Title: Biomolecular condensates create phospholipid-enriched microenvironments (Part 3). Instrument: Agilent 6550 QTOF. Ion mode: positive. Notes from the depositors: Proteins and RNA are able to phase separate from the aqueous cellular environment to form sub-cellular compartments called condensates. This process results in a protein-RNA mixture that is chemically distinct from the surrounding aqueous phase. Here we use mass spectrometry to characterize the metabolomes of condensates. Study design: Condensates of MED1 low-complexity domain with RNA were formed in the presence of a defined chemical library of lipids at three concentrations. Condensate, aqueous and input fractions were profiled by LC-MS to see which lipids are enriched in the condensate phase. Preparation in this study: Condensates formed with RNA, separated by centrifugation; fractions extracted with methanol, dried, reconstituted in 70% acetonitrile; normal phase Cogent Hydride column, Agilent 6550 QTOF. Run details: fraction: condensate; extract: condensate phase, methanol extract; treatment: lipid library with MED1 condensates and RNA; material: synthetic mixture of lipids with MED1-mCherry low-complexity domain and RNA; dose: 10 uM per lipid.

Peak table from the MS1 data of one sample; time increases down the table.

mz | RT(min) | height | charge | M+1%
425.334 | 0.12 | 1.5e3 | - | -
315.265 | 0.17 | 2.7e3 | - | -
226.186 | 0.19 | 1.6e3 | - | -
267.267 | 0.19 | 1.4e3 | - | -
399.364 | 0.21 | 2.8e3 | - | -
357.353 | 0.21 | 1.5e3 | - | -
335.222 | 0.21 | 1.5e3 | - | -
363.326 | 0.21 | 1.5e3 | - | -
333.243 | 0.21 | 1.4e3 | - | -
427.395 | 0.22 | 2.5e3 | - | -
385.310 | 0.22 | 2.2e3 | - | -
467.445 | 0.22 | 2.2e3 | - | -
163.148 | 0.22 | 1.9e3 | - | -
317.251 | 0.22 | 1.7e3 | - | -
444.332 | 0.22 | 1.4e3 | - | -
113.097 | 0.22 | 1.3e3 | - | -
314.201 | 0.22 | 1.3e3 | - | -
399.402 | 0.22 | 1.2e3 | - | -
521.492 | 0.24 | 1.2e3 | - | -
265.179 | 0.26 | 1.8e3 | - | -
359.260 | 0.26 | 1.4e3 | - | -
441.373 | 0.27 | 2.0e3 | - | -
318.263 | 0.27 | 1.7e3 | - | -
240.167 | 0.30 | 2.0e3 | - | -
346.295 | 0.30 | 1.9e3 | - | -
438.395 | 0.30 | 1.7e3 | - | -
410.400 | 0.30 | 1.4e3 | - | -
484.398 | 0.32 | 3.0e3 | - | -
411.321 | 0.32 | 2.2e3 | - | -
195.174 | 0.32 | 2.1e3 | - | -
495.439 | 0.32 | 1.9e3 | - | -
332.279 | 0.32 | 1.9e3 | - | -
149.096 | 0.32 | 1.8e3 | - | -
278.213 | 0.32 | 1.6e3 | - | -
397.367 | 0.34 | 2.9e3 | - | -
413.343 | 0.34 | 2.3e3 | - | -
284.189 | 0.34 | 2.1e3 | - | -
436.341 | 0.34 | 1.9e3 | - | -
453.366 | 0.34 | 1.9e3 | - | -
85.065 | 0.34 | 1.8e3 | - | -
409.331 | 0.34 | 1.8e3 | - | -
260.151 | 0.34 | 1.8e3 | - | -
237.221 | 0.34 | 1.7e3 | - | -
354.268 | 0.34 | 1.4e3 | - | -
119.085 | 0.37 | 2.1e3 | - | -
139.093 | 0.37 | 2.0e3 | - | -
509.458 | 0.37 | 1.7e3 | - | -
225.221 | 0.37 | 1.7e3 | - | -
309.170 | 0.37 | 1.5e3 | - | -
100.076 | 0.37 | 1.2e3 | - | -
268.235 | 0.37 | 1.2e3 | - | -
421.365 | 0.39 | 1.6e3 | - | -
293.173 | 0.39 | 1.4e3 | - | -
525.502 | 0.39 | 1.1e3 | - | -
110.061 | 0.40 | 1.5e3 | - | -
439.351 | 0.42 | 1.9e3 | - | -
412.307 | 0.42 | 1.5e3 | - | -
116.107 | 0.42 | 1.3e3 | - | -
414.392 | 0.44 | 1.9e3 | - | -
540.462 | 0.44 | 1.6e3 | - | -
204.159 | 0.44 | 1.6e3 | - | -
321.242 | 0.44 | 1.5e3 | - | -
511.488 | 0.44 | 1.5e3 | - | -
226.187 | 0.44 | 1.5e3 | - | -
260.222 | 0.44 | 1.5e3 | - | -
399.327 | 0.45 | 2.4e3 | - | -
424.379 | 0.45 | 2.1e3 | - | -
216.125 | 0.45 | 2.1e3 | - | -
250.181 | 0.45 | 2.0e3 | - | -
374.326 | 0.45 | 2.0e3 | - | -
523.475 | 0.45 | 1.8e3 | - | -
472.433 | 0.45 | 1.6e3 | - | -
234.184 | 0.45 | 1.6e3 | - | -
314.197 | 0.45 | 1.6e3 | - | -
694.142 | 0.45 | 1.4e3 | - | -
552.568 | 0.45 | 1.4e3 | - | -
155.070 | 0.45 | 1.4e3 | - | -
568.525 | 0.45 | 1.4e3 | - | -
281.174 | 0.45 | 1.4e3 | - | -
232.191 | 0.45 | 1.4e3 | - | -
199.097 | 0.47 | 1.7e3 | - | -
359.296 | 0.47 | 1.4e3 | - | -
369.272 | 0.49 | 1.9e3 | - | -
163.148 | 0.49 | 1.7e3 | - | -
413.416 | 0.49 | 1.5e3 | - | -
239.236 | 0.50 | 1.6e3 | - | -
453.428 | 0.50 | 1.6e3 | - | -
407.387 | 0.50 | 1.5e3 | - | -
371.255 | 0.50 | 1.2e3 | - | -
276.181 | 0.52 | 1.7e3 | - | -
345.282 | 0.52 | 1.6e3 | - | -
288.252 | 0.52 | 1.5e3 | - | -
329.322 | 0.52 | 1.3e3 | - | -
399.363 | 0.55 | 2.5e3 | - | -
207.139 | 0.55 | 1.8e3 | - | -
398.292 | 0.55 | 1.7e3 | - | -
514.445 | 0.55 | 1.5e3 | - | -
438.432 | 0.55 | 1.5e3 | - | -
218.176 | 0.55 | 1.4e3 | - | -
304.248 | 0.55 | 1.2e3 | - | -
171.138 | 0.60 | 2.7e4 | - | -
984.107 | 0.62 | 3.1e4 | - | -
229.097 | 0.62 | 2.9e4 | - | -
332.184 | 0.62 | 2.3e4 | - | -
220.145 | 0.64 | 2.7e4 | - | -
285.207 | 0.64 | 2.3e4 | - | -
308.188 | 0.64 | 2.2e4 | - | -
203.106 | 0.65 | 2.9e4 | - | -
607.158 | 0.65 | 2.8e4 | - | -
280.191 | 0.65 | 2.6e4 | - | -
284.295 | 0.65 | 2.2e4 | - | -
118.086 | 0.67 | 2.4e4 | - | -
271.191 | 0.67 | 2.2e4 | - | -
305.270 | 0.67 | 2.1e4 | - | -
277.251 | 0.69 | 2.7e4 | - | -
196.170 | 0.70 | 3.0e4 | - | -
313.238 | 0.70 | 2.3e4 | - | -
249.221 | 0.72 | 2.3e4 | - | -
928.195 | 0.72 | 2.3e4 | - | -
209.188 | 0.72 | 2.1e4 | - | -
237.185 | 0.73 | 2.6e4 | - | -
311.257 | 0.73 | 2.3e4 | - | -
322.295 | 0.75 | 2.6e4 | - | -
253.264 | 0.75 | 2.4e4 | - | -
129.066 | 0.79 | 2.7e4 | - | -
641.108 | 0.80 | 2.5e4 | - | -
239.159 | 0.87 | 2.9e4 | - | -
370.259 | 0.87 | 2.7e4 | - | -
249.221 | 0.87 | 2.3e4 | - | -
325.274 | 0.92 | 2.7e4 | - | -
706.453 | 0.92 | 2.2e4 | - | -
335.011 | 0.98 | 2.7e4 | - | -
367.333 | 0.98 | 2.1e4 | - | -
935.644 | 1.05 | 2.4e4 | - | -
703.243 | 1.05 | 2.2e4 | - | -
824.619 | 1.05 | 1.8e4 | - | -
416.268 | 1.07 | 2.5e4 | - | -
466.411 | 1.07 | 1.9e4 | - | -
808.623 | 1.07 | 1.8e4 | - | -
675.212 | 1.08 | 3.1e4 | - | -
333.304 | 1.08 | 2.7e4 | - | -
319.287 | 1.08 | 2.6e4 | - | -
408.369 | 1.08 | 2.3e4 | - | -
532.354 | 1.08 | 2.1e4 | - | -
381.338 | 1.08 | 2.1e4 | - | -
452.395 | 1.10 | 3.1e4 | - | -
518.337 | 1.10 | 2.9e4 | - | -
488.319 | 1.10 | 2.9e4 | - | -
358.242 | 1.12 | 2.2e4 | - | -
317.057 | 1.13 | 2.8e4 | - | -
344.227 | 1.13 | 2.7e4 | - | -
903.379 | 1.15 | 2.6e4 | - | -
224.165 | 1.15 | 1.7e4 | - | -
330.214 | 1.15 | 1.5e4 | - | -
510.437 | 1.17 | 2.2e4 | - | -
419.088 | 1.18 | 1.6e4 | - | -
553.275 | 1.18 | 1.5e4 | - | -
302.020 | 1.18 | 1.3e4 | - | -
585.430 | 1.20 | 3.0e4 | 1 | 48
569.435 | 1.20 | 2.4e4 | - | -
243.160 | 1.20 | 2.3e4 | - | -
323.186 | 1.20 | 2.2e4 | - | -
308.187 | 1.20 | 2.1e4 | - | -
339.289 | 1.20 | 2.1e4 | - | -
330.266 | 1.20 | 1.9e4 | - | -
253.215 | 1.20 | 1.8e4 | - | -
211.133 | 1.20 | 1.8e4 | - | -
286.239 | 1.20 | 1.8e4 | - | -
363.362 | 1.20 | 1.8e4 | - | -
250.184 | 1.20 | 1.7e4 | - | -
109.101 | 1.20 | 1.6e4 | - | -
152.107 | 1.20 | 1.5e4 | - | -
360.275 | 1.20 | 1.5e4 | - | -
197.154 | 1.20 | 1.5e4 | - | -
343.287 | 1.20 | 1.5e4 | - | -
374.291 | 1.20 | 1.5e4 | - | -
284.295 | 1.22 | 3.1e4 | - | -
239.163 | 1.22 | 3.0e4 | - | -
313.235 | 1.22 | 2.9e4 | - | -
285.242 | 1.22 | 2.9e4 | - | -
257.176 | 1.22 | 2.8e4 | - | -
327.289 | 1.22 | 2.7e4 | - | -
271.227 | 1.22 | 2.6e4 | - | -
239.144 | 1.22 | 2.6e4 | - | -
341.305 | 1.22 | 2.6e4 | - | -
342.228 | 1.22 | 2.5e4 | - | -
225.149 | 1.22 | 2.4e4 | - | -
311.295 | 1.22 | 2.4e4 | - | -
256.263 | 1.22 | 2.3e4 | - | -
355.286 | 1.22 | 2.3e4 | - | -
327.254 | 1.22 | 2.3e4 | - | -
583.415 | 1.22 | 2.2e4 | - | -
341.269 | 1.22 | 2.1e4 | - | -
210.116 | 1.22 | 2.1e4 | - | -
254.140 | 1.22 | 2.1e4 | - | -
309.172 | 1.22 | 2.1e4 | - | -
341.197 | 1.22 | 2.0e4 | - | -
412.281 | 1.22 | 2.0e4 | - | -
267.123 | 1.22 | 2.0e4 | - | -
223.169 | 1.22 | 1.9e4 | - | -
